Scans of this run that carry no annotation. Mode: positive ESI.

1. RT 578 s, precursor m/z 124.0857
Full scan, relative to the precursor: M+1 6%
42.037, 1.000

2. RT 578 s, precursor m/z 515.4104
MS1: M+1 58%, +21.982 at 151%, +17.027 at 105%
55.021, 0.286
57.074, 0.286
59.048, 0.286
71.088, 0.286
73.032, 0.286
78.038, 0.333
82.073, 0.286
85.107, 0.286
89.008, 0.333
96.083, 0.286
104.077, 0.286
114.092, 0.333
115.024, 0.333
128.117, 0.286
129.052, 0.286
143.024, 0.667
198.143, 0.333
227.149, 0.333
249.144, 0.333
329.220, 0.333
346.237, 0.286
351.199, 0.286
355.216, 0.333
430.162, 0.333
452.325, 0.333
470.341, 1.000
497.288, 0.333
498.339, 0.333

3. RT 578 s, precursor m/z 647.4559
72.083, 0.063
117.095, 0.063
125.067, 0.063
141.096, 0.063
147.116, 0.063
179.121, 0.063
200.162, 0.063
201.163, 0.063
213.172, 0.063
217.122, 0.063
237.156, 0.063
248.293, 0.063
255.186, 0.063
257.220, 0.063
263.136, 0.063
500.870, 0.063
503.273, 0.063
508.811, 0.073
525.744, 0.063
533.843, 0.063
549.769, 0.063
551.813, 0.073
562.804, 0.063
565.143, 0.063
566.795, 0.063
567.789, 0.063
569.743, 0.073
647.462, 1.000

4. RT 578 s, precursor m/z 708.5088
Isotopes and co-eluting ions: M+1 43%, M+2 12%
551.322, 0.071
607.386, 0.295
663.454, 1.000
708.509, 0.188

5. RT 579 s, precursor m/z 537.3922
73.051, 0.042
147.067, 0.331
148.069, 0.135
149.050, 0.042
221.086, 0.107
222.092, 0.065
223.061, 0.042
224.067, 0.042
281.051, 0.513
281.285, 0.042
282.047, 0.840
282.275, 0.065
299.061, 0.065
299.309, 0.042
300.061, 0.085
326.967, 0.065
327.964, 0.065
341.017, 0.156
342.024, 0.107
415.039, 0.133
416.031, 0.339
504.102, 0.232
520.133, 0.042
537.391, 1.000

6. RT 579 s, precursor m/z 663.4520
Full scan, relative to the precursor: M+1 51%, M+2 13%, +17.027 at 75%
495.266, 0.146
551.328, 0.602
607.379, 1.000
663.450, 0.774

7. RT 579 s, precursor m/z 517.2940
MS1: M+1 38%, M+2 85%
41.043, 0.030
68.997, 0.070
71.086, 0.070
116.057, 0.036
118.998, 0.070
128.141, 0.036
172.121, 0.070
225.139, 0.036
228.122, 0.036
239.097, 0.036
244.044, 0.036
244.213, 0.030
318.944, 0.070
355.232, 0.030
356.223, 0.030
363.811, 0.030
379.165, 0.030
395.258, 0.030
396.913, 0.030
409.859, 0.030
416.128, 0.030
417.178, 0.030
419.227, 0.030
420.825, 0.036
425.047, 0.030
454.258, 0.036
472.284, 0.036
517.287, 1.000

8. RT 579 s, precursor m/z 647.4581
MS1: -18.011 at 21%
46.066, 0.429
268.204, 0.524
312.288, 0.524
347.173, 0.524
354.102, 0.429
354.877, 0.429
366.857, 0.429
441.299, 0.524
475.150, 0.524
497.790, 0.429
500.254, 0.429
503.355, 0.524
513.841, 0.429
518.186, 0.429
526.823, 0.429
531.760, 0.429
548.915, 0.429
549.884, 0.429
551.269, 0.429
551.780, 0.524
552.265, 0.429
552.900, 0.429
569.739, 0.524
575.762, 0.524
591.388, 1.000
593.789, 0.524
611.830, 0.524
645.436, 0.524

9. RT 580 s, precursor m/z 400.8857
89.064, 0.286
111.062, 0.286
114.087, 0.333
115.077, 0.286
127.031, 0.667
128.072, 0.667
156.067, 0.286
157.043, 0.286
168.080, 0.667
175.130, 0.286
183.073, 0.286
189.175, 0.286
196.136, 0.286
198.147, 0.286
202.063, 0.333
210.134, 0.333
224.118, 0.333
236.030, 0.286
239.147, 0.286
242.976, 0.286
251.170, 0.286
260.929, 0.286
274.175, 0.286
320.834, 0.333
342.906, 0.667
350.223, 0.333
364.863, 1.000
366.204, 0.333

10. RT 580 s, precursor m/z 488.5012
45.039, 0.500
57.073, 0.428
83.087, 0.428
89.061, 0.428
93.072, 0.428
94.049, 0.428
107.075, 1.000
118.086, 0.428
122.082, 0.428
127.075, 0.428
136.046, 0.428
149.100, 0.428
165.100, 0.428
171.138, 0.428
177.118, 0.428
182.090, 0.428
201.064, 0.428
210.149, 0.428
221.193, 0.428
230.245, 0.428
233.191, 0.428
277.213, 0.500
299.256, 0.500
327.244, 0.500
338.214, 0.428
364.874, 0.500
443.318, 0.500
471.350, 0.500

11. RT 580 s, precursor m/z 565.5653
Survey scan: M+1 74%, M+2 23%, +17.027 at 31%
85.105, 0.428
102.991, 0.428
133.089, 0.428
193.004, 0.500
199.082, 0.428
209.127, 0.428
230.111, 0.428
281.292, 0.428
282.278, 0.500
283.171, 0.428
283.994, 0.428
299.299, 0.500
301.884, 0.428
306.782, 0.428
309.323, 0.428
309.978, 0.428
310.300, 1.000
315.151, 0.428
327.325, 0.500
386.459, 0.428
401.949, 0.428
420.926, 0.500
422.949, 0.428
424.312, 0.428
425.841, 0.428
451.901, 0.500
511.855, 0.500
565.557, 1.000

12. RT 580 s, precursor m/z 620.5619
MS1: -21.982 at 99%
46.066, 0.171
74.096, 0.171
79.057, 0.171
85.030, 0.171
89.060, 0.171
98.982, 0.171
109.104, 0.171
109.904, 0.171
117.089, 0.171
131.036, 0.171
133.093, 0.171
164.919, 0.171
168.069, 0.171
175.097, 0.171
177.120, 0.200
186.132, 0.171
195.122, 0.171
203.143, 0.171
239.145, 0.200
364.884, 0.171
397.224, 0.171
442.889, 0.171
443.791, 0.171
452.863, 0.171
459.334, 0.171
524.806, 0.200
603.385, 0.200
620.554, 1.000

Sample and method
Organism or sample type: Haliotis discus hannai
Mass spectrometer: ABI Sciex 5600 TripleTOF
This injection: treatment: 31 °C acute heat for 3 hours; method: positive ion mode, HILIC; material: hepatopancreas; acclimation: 30 °C for 62 days; heat exposure: group H exposure to 31°C for 3hours; chromatography: HILIC; Acquity UPLC BEH Amide (100 x 2.1mm, 1.7µm)
Dataset: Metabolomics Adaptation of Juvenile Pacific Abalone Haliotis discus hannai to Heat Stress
